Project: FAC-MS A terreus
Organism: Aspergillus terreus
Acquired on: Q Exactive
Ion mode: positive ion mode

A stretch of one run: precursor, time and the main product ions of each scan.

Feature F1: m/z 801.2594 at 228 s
70.066 11
84.084 4
173.001 5
181.853 5
199.017 6
256.038 7
278.058 7
305.327 5
324.217 5
337.095 7
370.056 9
370.094 47
398.089 100
427.118 10
455.112 31
542.140 24
583.172 7
629.173 9
655.516 8
671.054 6

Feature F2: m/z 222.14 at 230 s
139.924 2
149.023 100
177.055 15

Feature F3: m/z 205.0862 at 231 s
57.071 7
60.082 3
84.045 20
85.029 13
86.097 3
87.045 3
98.061 3
114.055 4
142.050 4
146.972 6
149.024 100
150.027 4
188.056 6
188.071 3

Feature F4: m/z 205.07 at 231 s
57.071 6
60.082 3
84.045 18
85.029 12
86.097 3
87.045 3
98.061 3
114.055 3
142.050 3
146.972 5
149.024 100
150.027 4
188.056 5
188.071 3
205.069 37

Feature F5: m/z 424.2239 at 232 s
124.040 20
190.086 17
244.133 100
245.137 11
301.192 4
367.165 35
368.169 5

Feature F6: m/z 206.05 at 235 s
57.071 7
84.045 11
86.097 7
87.045 3
100.076 2
114.055 3
135.044 4
142.050 3
146.973 13
149.024 100
150.027 14
161.097 2
187.148 2
188.056 3
188.071 2
189.091 4
206.046 54

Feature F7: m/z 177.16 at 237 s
59.050 42
95.086 3
107.086 3
121.102 4
128.951 4
149.023 100
150.027 8
159.081 2

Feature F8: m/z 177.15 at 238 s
59.050 42
95.086 3
107.086 2
118.087 3
121.102 4
128.951 5
135.946 2
149.024 100
150.027 7
159.081 2

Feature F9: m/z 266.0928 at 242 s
95.086 2
98.985 13
128.071 4
149.023 2
160.987 2
177.091 3
248.082 2
249.066 100
250.070 9
266.093 41

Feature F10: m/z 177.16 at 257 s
59.050 40
95.086 3
107.086 3
118.087 3
121.102 5
128.951 7
135.946 3
149.024 100
150.027 7
159.081 2

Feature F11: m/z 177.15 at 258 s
59.050 38
95.086 3
107.086 3
118.087 4
121.101 5
128.951 7
135.945 3
149.023 100
150.027 6

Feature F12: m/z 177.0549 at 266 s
59.050 39
95.086 2
106.992 3
107.086 3
118.087 5
121.102 5
128.951 8
135.946 3
149.024 100
150.027 6
159.081 2

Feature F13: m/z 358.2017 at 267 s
57.071 10
71.086 8
72.978 2
87.045 46
91.055 100
92.058 3
109.102 3
115.039 55
130.087 3
133.050 4
149.024 75
150.027 3
184.064 2
199.144 4
213.185 8
251.037 4
283.263 2

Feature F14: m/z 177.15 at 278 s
59.050 38
95.086 3
107.086 3
118.087 4
121.102 5
128.951 8
135.945 3
149.023 100
150.027 7
159.081 2

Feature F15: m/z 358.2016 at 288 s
57.071 8
71.086 8
75.056 2
81.071 2
87.045 48
91.055 100
92.058 3
95.086 2
115.039 64
116.043 4
133.050 3
149.024 83
150.027 3
161.096 2
162.100 2
199.144 9
213.185 4
250.189 3
283.263 3

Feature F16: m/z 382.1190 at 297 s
95.050 3
105.034 100
106.037 4
134.060 36
135.064 2
249.066 86
250.070 8
338.129 4
364.108 11
382.119 31

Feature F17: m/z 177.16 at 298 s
59.050 38
95.086 4
107.086 3
121.102 5
128.951 7
135.946 3
149.024 100
150.027 8
159.081 2

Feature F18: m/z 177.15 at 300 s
59.050 39
95.086 3
107.086 3
118.087 3
121.102 5
128.951 8
135.946 3
149.024 100
150.027 7
159.081 2

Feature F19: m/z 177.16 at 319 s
59.050 39
95.086 4
107.086 4
121.102 6
128.951 8
135.946 3
149.024 100
150.027 8
159.081 2
177.164 12

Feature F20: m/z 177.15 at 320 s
59.050 37
95.086 3
107.086 3
118.087 3
121.102 5
128.951 9
135.946 3
149.024 100
150.027 7
159.081 2

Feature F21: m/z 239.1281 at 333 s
57.071 2
59.050 29
81.071 4
89.060 6
91.055 15
95.086 4
97.102 2
105.034 98
106.037 4
109.102 3
119.086 4
121.102 2
123.045 3
123.081 3
133.086 2
149.060 5
163.076 100
164.079 4
183.102 2
221.117 3

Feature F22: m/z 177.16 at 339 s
59.050 37
95.086 4
107.086 3
121.102 5
128.951 7
135.946 3
149.024 100
150.027 8
159.081 2

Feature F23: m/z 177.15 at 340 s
59.050 39
95.086 3
107.086 3
121.102 6
128.951 9
135.946 3
149.024 100
150.027 7
159.081 2

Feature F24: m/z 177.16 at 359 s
59.050 38
95.086 4
107.086 4
113.964 3
121.102 6
128.951 9
135.946 3
149.024 100
150.027 8
159.081 2
177.164 13

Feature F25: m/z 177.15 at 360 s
59.050 38
95.086 3
107.086 4
113.964 2
121.102 5
128.951 9
135.946 3
149.024 100
150.027 7
159.081 2

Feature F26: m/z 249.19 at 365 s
59.050 4
59.061 2
79.055 4
81.071 3
93.071 3
95.086 3
97.065 2
105.034 3
109.102 3
115.076 3
118.078 24
128.951 5
133.065 3
133.101 8
149.133 3
150.068 33
158.962 3
160.125 22
161.096 100
162.100 5
176.120 7
231.211 3

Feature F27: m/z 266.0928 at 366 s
81.070 2
95.086 3
98.985 11
149.023 3
177.091 3
248.082 2
249.066 100
250.070 7
266.093 42

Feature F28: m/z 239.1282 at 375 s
57.071 2
59.050 31
81.071 4
83.061 2
89.060 6
91.055 17
95.086 4
105.034 100
106.037 3
109.102 4
119.086 5
123.045 3
123.081 3
133.086 3
149.060 5
163.076 100
164.079 6
183.102 2
221.117 3

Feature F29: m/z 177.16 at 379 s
59.050 40
95.086 3
107.086 4
113.964 2
121.102 6
128.951 9
135.946 3
149.024 100
150.027 8
159.081 2

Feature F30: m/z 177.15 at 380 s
59.050 39
95.086 4
107.086 4
113.964 2
121.101 7
128.951 9
135.945 4
149.023 100
150.027 8
159.081 2

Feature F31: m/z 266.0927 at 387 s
90.055 2
95.086 2
98.985 16
109.101 2
149.023 3
177.091 3
249.066 100
250.070 8
266.093 40

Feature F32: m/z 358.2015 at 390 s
57.071 7
69.071 3
71.086 6
87.045 35
91.055 100
92.058 6
115.039 47
116.043 2
133.050 3
149.024 75
150.027 3
199.145 2
213.186 8
250.189 4
251.037 3
274.053 2
283.264 3

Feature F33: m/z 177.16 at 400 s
59.050 38
95.086 3
107.086 3
113.964 2
121.101 5
128.951 7
135.946 3
149.023 100
150.027 7
177.164 12

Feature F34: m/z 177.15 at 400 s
59.050 40
95.086 4
107.086 4
121.102 6
128.951 8
135.946 3
149.024 100
150.027 7
159.081 2

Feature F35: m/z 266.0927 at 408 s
90.056 3
95.086 3
98.985 16
149.024 3
177.091 3
249.066 100
250.069 8
266.092 43

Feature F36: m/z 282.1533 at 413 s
57.071 2
60.082 5
69.071 1
81.071 2
95.086 3
105.034 1
107.050 1
109.102 2
134.060 6
149.024 8
150.027 11
151.027 8
152.031 2
163.075 1
164.920 3
176.071 3
235.144 41
236.148 13
282.153 100

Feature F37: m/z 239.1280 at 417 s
59.050 32
81.071 4
89.060 5
91.055 14
95.086 5
105.034 97
106.037 3
109.102 3
113.964 2
119.086 4
121.101 2
123.044 3
123.081 3
133.086 2
149.060 5
163.075 100
164.079 6
195.123 2
221.117 3

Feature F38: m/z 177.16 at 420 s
59.050 39
95.086 4
107.086 4
113.964 2
121.102 6
128.951 8
135.946 3
149.024 100
150.027 8
177.164 13

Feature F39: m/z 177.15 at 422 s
59.050 39
95.086 4
107.086 3
113.964 2
121.101 5
128.951 8
135.945 3
149.023 100
150.027 7
159.081 2

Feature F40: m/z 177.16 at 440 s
59.050 39
95.086 4
107.086 4
113.964 2
121.101 7
128.951 8
135.945 4
149.023 100
150.027 8
159.081 2
177.164 16

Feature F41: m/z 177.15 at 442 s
59.050 40
95.086 4
107.086 4
121.102 6
128.951 8
135.946 3
149.024 100
150.027 7

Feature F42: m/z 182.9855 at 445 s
69.034 5
72.938 5
81.071 4
90.948 5
95.086 6
97.969 2
98.985 11
104.108 2
105.034 9
109.102 3
113.964 100
123.081 4
123.117 4
127.016 5
131.975 9
137.096 3
141.959 37
147.117 3
159.969 9
165.091 5
165.128 3
166.098 3

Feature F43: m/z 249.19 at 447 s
59.050 3
59.061 2
79.055 3
81.071 4
93.070 2
95.086 3
105.034 3
115.076 4
118.078 21
118.087 3
119.082 2
128.951 4
133.101 7
150.068 34
158.961 2
160.125 19
161.096 100
162.100 5
176.120 9
193.123 2
231.175 3
231.211 4

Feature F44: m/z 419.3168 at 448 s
57.071 22
71.086 46
85.102 23
149.024 100
150.027 5

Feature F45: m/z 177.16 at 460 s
59.050 37
95.086 4
107.086 4
113.964 2
121.102 7
128.951 8
135.946 4
149.024 100
150.027 7
159.081 2
177.164 13

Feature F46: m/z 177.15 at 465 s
59.050 39
95.086 4
107.086 4
121.101 7
128.951 9
135.946 3
149.023 100
150.027 7

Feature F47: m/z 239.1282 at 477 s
59.050 32
81.071 4
89.060 6
91.055 16
95.086 4
105.034 96
106.037 4
109.102 3
119.086 4
123.044 2
123.081 3
133.086 2
149.060 4
163.076 100
164.079 6
195.123 2
221.118 2

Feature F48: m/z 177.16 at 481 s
59.050 38
95.086 4
107.086 4
113.964 2
121.102 8
128.951 9
135.946 4
149.023 100
150.027 8
159.081 2
177.164 15

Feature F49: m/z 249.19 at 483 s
59.050 4
79.055 3
81.071 4
90.056 3
95.086 4
101.060 3
105.034 3
115.076 3
118.078 21
128.951 3
133.065 3
133.102 8
150.068 33
158.962 3
160.125 20
161.096 100
162.100 6
176.120 10
189.164 3
193.123 3
231.175 3
231.211 3

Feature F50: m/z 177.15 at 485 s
59.050 38
95.086 4
107.086 4
121.102 7
128.951 9
135.946 4
149.024 100
150.027 8
159.081 2

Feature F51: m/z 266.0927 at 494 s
90.055 2
95.086 3
98.985 14
149.023 2
177.091 3
248.082 3
249.066 100
250.070 9
266.093 41

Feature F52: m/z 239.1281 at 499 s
57.071 2
59.050 31
69.071 2
81.071 4
89.060 6
91.055 14
95.086 4
105.034 100
106.037 4
109.102 3
113.964 2
119.086 4
123.044 3
123.081 2
133.086 2
149.060 5
163.076 100
164.079 5
183.102 3
221.118 2

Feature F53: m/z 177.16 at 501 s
59.050 37
95.086 4
107.086 4
113.964 2
121.102 7
128.951 9
135.946 3
149.024 100
150.027 8
159.081 2
177.164 14

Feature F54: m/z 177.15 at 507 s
59.050 37
95.086 4
107.086 4
113.964 2
121.102 6
128.951 8
135.946 3
149.023 100
150.027 7
159.081 2

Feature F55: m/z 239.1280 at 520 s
57.071 2
59.050 31
81.071 4
89.061 5
91.055 14
95.086 4
105.034 96
106.038 4
109.102 3
119.086 5
121.102 2
123.045 3
123.081 2
133.086 3
149.060 4
163.076 100
164.079 6
183.102 2
195.123 2
221.118 3

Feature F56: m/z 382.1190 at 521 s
95.050 3
105.034 100
106.037 4
106.066 3
134.060 39
249.066 86
250.070 9
338.129 5
364.108 12
382.119 31

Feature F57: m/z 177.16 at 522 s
59.050 36
95.086 4
107.086 4
113.964 2
121.102 7
128.951 9
135.946 3
149.024 100
150.027 8
159.081 2

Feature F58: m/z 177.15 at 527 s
59.050 39
81.071 2
95.086 5
107.086 4
113.964 2
121.102 9
128.951 9
135.946 3
149.024 100
150.027 7
159.081 2

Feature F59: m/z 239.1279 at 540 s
59.050 29
81.071 4
83.086 2
89.060 5
91.055 15
95.086 4
105.034 93
106.037 4
109.102 3
119.086 4
123.044 3
123.081 3
133.086 2
149.060 4
163.075 100
164.079 5
183.102 2
221.118 2

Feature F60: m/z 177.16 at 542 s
59.050 35
95.086 4
107.086 4
113.964 2
121.102 7
128.951 8
135.946 4
149.024 100
150.027 8
159.081 2
177.164 14

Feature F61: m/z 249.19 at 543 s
59.050 3
79.055 3
81.071 3
90.056 3
95.086 4
101.060 2
105.034 4
113.964 2
115.076 3
118.078 21
121.101 2
128.951 3
133.101 6
135.117 2
150.068 32
157.050 2
160.125 19
161.096 100
162.100 6
176.120 7
231.174 2
231.211 3

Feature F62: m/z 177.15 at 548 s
59.050 38
95.086 4
107.086 4
113.964 3
121.102 7
128.951 8
135.946 3
149.023 100
150.027 7
159.081 2

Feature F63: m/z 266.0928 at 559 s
98.985 12
149.024 4
177.091 4
249.066 100
250.069 6
266.093 44
